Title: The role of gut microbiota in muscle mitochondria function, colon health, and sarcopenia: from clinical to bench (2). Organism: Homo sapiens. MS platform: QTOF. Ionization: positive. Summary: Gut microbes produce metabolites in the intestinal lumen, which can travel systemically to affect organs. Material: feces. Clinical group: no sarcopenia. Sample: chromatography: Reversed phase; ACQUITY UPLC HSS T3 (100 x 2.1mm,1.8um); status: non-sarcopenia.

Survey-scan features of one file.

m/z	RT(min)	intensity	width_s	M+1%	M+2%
162.032	5.15	1.9e3	3	-	-
635.164	5.15	1.6e3	3	-	-
98.070	5.15	1.3e3	3	-	-
243.134	5.15	8.4e3	3	8	-
114.065	5.15	1.1e3	4	-	-
345.050	5.15	1.0e3	3	-	-
345.097	5.20	1.2e4	3	13	-
314.232	5.30	5.6e3	5	15	-
200.165	5.30	1.1e3	12	-	-
246.243	5.34	2.3e4	3	11	-
402.285	5.34	2.5e3	3	26	-
338.233	5.34	1.2e3	3	-	-
356.243	5.35	1.0e3	5	-	-
375.106	5.37	1.0e3	3	-	-
180.979	5.41	1.8e3	122	-	-
290.269	5.42	4.4e3	3	16	-
358.259	5.44	1.7e4	3	15	3
375.107	5.51	4.3e3	3	18	-
274.144	5.52	2.2e3	3	21	-
395.196	5.59	3.3e3	5	24	-
475.232	5.59	2.1e3	3	32	-
256.964	5.64	2.2e3	108	-	-
130.024	5.64	1.0e3	3	-	-
128.027	5.64	3.8e3	3	-	-
473.217	5.64	2.9e3	3	27	-
379.295	5.69	3.4e3	6	20	-
329.102	5.71	4.5e3	3	20	-
204.099	5.75	1.6e3	3	-	-
839.560	5.75	1.3e3	2	-	-
817.581	5.76	1.2e3	2	-	-
265.179	5.77	1.1e3	45	-	-
226.180	5.79	6.8e3	3	12	-
266.173	5.80	6.3e3	3	-	-
244.190	5.80	4.5e3	3	16	-
407.279	5.83	1.2e3	3	34	-
429.261	5.83	1.2e3	3	-	-
360.274	5.85	2.1e3	6	-	-
348.274	5.88	1.1e3	4	-	-
457.222	5.89	1.2e4	3	19	4
353.230	5.89	2.4e3	4	21	-
479.204	5.89	1.3e3	3	-	-
935.416	5.89	2.8e3	2	48	-
414.336	5.97	2.1e3	3	27	-
397.227	6.05	1.1e3	3	33	-
274.145	6.07	1.0e3	3	-	-
359.112	6.08	1.5e3	3	-	-
333.181	6.15	2.8e3	3	-	-
295.227	6.17	1.3e3	26	-	-
539.224	6.21	1.3e3	3	29	-
517.243	6.22	7.1e3	3	26	-
205.143	6.23	1.7e4	6	8	-
303.112	6.23	1.3e3	5	-	-
227.126	6.23	1.0e5	6	6	1
87.045	6.23	5.0e4	6	3	-
243.099	6.23	2.3e3	6	-	-
222.170	6.23	1.5e3	6	-	-
455.206	6.25	2.7e3	3	26	-
931.385	6.25	1.1e3	2	-	-
323.183	6.27	1.4e3	4	-	-
274.275	6.29	2.5e5	3	11	1
230.248	6.33	1.5e3	4	-	-
318.301	6.36	7.2e4	3	12	1
835.532	6.36	1.2e4	2	42	7
407.279	6.36	9.3e3	3	18	-
429.261	6.36	4.0e3	3	24	-
830.576	6.36	2.3e3	2	55	-
389.268	6.36	1.2e3	3	-	-
309.204	6.41	1.6e3	4	-	-
362.326	6.42	7.6e3	3	17	-
406.353	6.42	1.6e3	3	-	-
489.247	6.43	1.1e3	3	-	-
386.290	6.51	5.6e3	4	22	-
250.178	6.63	8.6e3	7	11	-
228.196	6.64	1.1e4	8	11	-
410.290	6.64	4.4e3	4	22	-
412.305	6.68	1.7e3	4	27	-
185.115	6.73	3.0e3	37	10	-
388.306	6.77	9.0e3	5	16	3
356.279	6.77	3.0e3	4	21	-
390.264	6.79	2.2e3	3	26	-
344.280	6.80	2.6e3	3	16	-
333.203	6.81	1.1e3	29	-	-
881.444	6.84	2.0e3	2	50	-
441.227	6.85	1.7e4	3	17	2
903.427	6.85	1.0e4	3	46	9
463.208	6.85	1.9e3	3	23	-
292.235	6.87	2.5e4	3	14	-
839.563	6.89	2.3e4	3	36	7
424.306	6.89	6.1e3	3	22	-
815.564	6.89	1.3e3	3	47	-
837.546	6.89	1.0e3	3	53	-
371.258	6.89	9.9e2	3	-	-
817.583	6.90	1.5e5	3	44	7
426.321	6.90	1.5e4	3	17	3
834.608	6.90	9.0e3	3	42	10
373.274	6.90	5.1e3	3	27	-
355.263	6.90	4.4e3	3	25	-
855.532	6.90	1.6e3	3	55	-
799.569	6.90	1.2e3	3	49	-
319.190	6.92	1.3e3	3	-	-
293.210	7.02	1.2e3	38	-	-
358.296	7.10	2.8e4	3	14	-
189.091	7.11	1.2e3	4	-	-
414.321	7.16	4.4e3	5	17	-
473.253	7.16	3.9e3	3	24	-
591.317	7.16	1.3e3	4	33	-
302.306	7.21	9.4e4	3	11	1
413.266	7.23	2.0e3	3	26	-
391.283	7.23	1.6e3	3	-	-
392.280	7.25	3.1e3	4	24	-
346.332	7.26	1.7e4	3	15	2
390.357	7.31	1.5e3	4	24	-
437.193	7.35	3.5e3	3	27	-
453.167	7.35	1.2e3	3	-	-
432.238	7.35	1.1e3	3	-	-
415.212	7.36	9.8e3	3	20	-
414.321	7.36	2.5e3	5	25	-
440.337	7.44	2.9e3	5	30	-
370.295	7.47	3.0e3	5	19	-
269.211	7.49	1.0e3	17	-	-
300.290	7.54	1.0e3	3	-	-
393.287	7.58	2.3e5	4	16	1
376.260	7.58	9.3e4	4	15	1
398.242	7.58	7.4e4	4	13	1
773.494	7.58	4.0e4	2	34	5
751.511	7.58	7.0e3	2	36	8
414.215	7.58	3.7e3	3	-	-
768.537	7.58	2.5e3	2	38	-
421.317	7.58	1.5e3	4	28	-
474.227	7.58	1.3e3	3	-	-
429.240	7.65	1.3e3	3	26	-
803.544	7.65	7.5e4	3	40	6
391.285	7.65	4.5e4	3	17	-
413.266	7.65	1.5e4	3	16	2
798.587	7.65	8.2e3	3	41	10
373.274	7.65	6.6e3	3	19	-
888.519	7.65	6.0e3	3	43	10
355.263	7.65	2.6e3	3	23	-
819.514	7.65	1.2e3	3	40	-
416.337	7.69	2.8e3	4	27	-
446.253	7.72	1.1e3	4	-	-
415.212	7.73	1.1e5	4	17	2
432.239	7.73	6.7e4	3	16	2
437.194	7.73	3.5e4	4	16	2
453.167	7.73	1.3e4	3	19	7
119.085	7.73	6.5e3	4	8	-
851.395	7.73	3.1e3	3	47	11
135.080	7.73	1.9e3	4	-	-
91.055	7.73	1.1e3	4	-	-
281.138	7.74	2.5e3	4	17	-
460.269	7.74	1.8e3	5	32	-
473.264	7.74	1.1e3	5	33	-
372.310	7.77	1.3e3	9	-	-
304.300	7.87	1.4e3	4	-	-
205.143	7.90	1.1e3	38	-	-
209.154	7.94	1.6e3	4	-	-
415.211	7.95	7.2e3	3	19	-
437.193	7.95	5.5e3	3	21	-
442.353	7.99	8.7e3	4	21	-
440.277	8.00	2.6e3	4	20	-
462.258	8.00	1.0e3	4	-	-
398.326	8.05	1.7e3	10	31	-
437.193	8.10	6.5e3	3	19	-
432.237	8.10	1.7e3	3	26	-
415.212	8.10	1.1e4	3	21	-
119.085	8.10	1.2e3	4	-	-
357.279	8.12	7.8e3	2	20	-
281.247	8.14	1.2e3	32	-	-
440.277	8.15	4.8e3	3	19	-
462.258	8.16	1.4e3	3	-	-
330.337	8.18	2.7e4	4	13	1
374.363	8.21	9.6e3	4	17	-
470.326	8.26	1.7e3	4	28	-
410.326	8.29	1.0e3	4	-	-
785.593	8.29	8.1e4	3	40	5
807.575	8.29	4.9e4	3	36	6
892.550	8.29	3.2e3	3	41	-
415.281	8.29	2.1e3	3	28	-
823.542	8.29	1.1e3	3	61	-
431.254	8.29	1.0e3	3	-	-
357.279	8.30	1.1e4	3	22	-
500.259	8.30	2.1e3	3	24	-
865.531	8.30	2.0e3	3	50	37
442.353	8.34	4.3e3	6	30	-
805.556	8.34	1.2e3	2	43	-
424.342	8.34	5.6e3	5	24	-
408.311	8.34	3.2e3	3	25	-
413.266	8.34	3.2e3	2	18	-
852.623	8.34	1.4e3	2	61	-
420.341	8.36	9.4e3	4	35	8
875.694	8.36	4.6e3	2	83	31
438.351	8.36	4.2e3	4	44	11
419.334	8.36	4.0e3	4	-	-
460.333	8.36	2.0e3	3	-	-
461.338	8.36	1.1e3	3	-	-
897.675	8.37	1.3e3	2	83	-
476.304	8.37	1.2e3	3	47	-
297.242	8.42	1.7e3	59	-	-
356.352	8.46	1.4e3	5	27	-
454.293	8.49	1.2e3	3	-	-
